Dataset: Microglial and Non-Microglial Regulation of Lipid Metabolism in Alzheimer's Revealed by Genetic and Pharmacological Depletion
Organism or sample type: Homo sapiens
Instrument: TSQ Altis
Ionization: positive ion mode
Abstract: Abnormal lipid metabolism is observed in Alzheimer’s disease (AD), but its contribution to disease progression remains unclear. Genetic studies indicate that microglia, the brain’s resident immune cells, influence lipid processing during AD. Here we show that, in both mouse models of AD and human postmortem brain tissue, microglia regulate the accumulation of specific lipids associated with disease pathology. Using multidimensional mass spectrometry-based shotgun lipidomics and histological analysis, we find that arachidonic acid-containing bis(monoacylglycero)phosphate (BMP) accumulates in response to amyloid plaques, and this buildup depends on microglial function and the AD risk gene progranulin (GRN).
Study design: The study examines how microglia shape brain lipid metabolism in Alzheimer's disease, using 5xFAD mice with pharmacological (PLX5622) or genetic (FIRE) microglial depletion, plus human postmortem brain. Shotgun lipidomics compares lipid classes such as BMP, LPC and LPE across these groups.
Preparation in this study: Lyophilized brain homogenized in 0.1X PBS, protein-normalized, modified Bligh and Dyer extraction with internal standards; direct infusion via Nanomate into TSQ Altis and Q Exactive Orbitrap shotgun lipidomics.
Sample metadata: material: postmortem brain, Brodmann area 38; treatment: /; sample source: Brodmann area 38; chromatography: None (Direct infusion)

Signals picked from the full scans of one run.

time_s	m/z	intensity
4	628.1	2.8e5
4	841.8	3.6e5
6	723.7	5.4e5
6	798.0	3.5e5
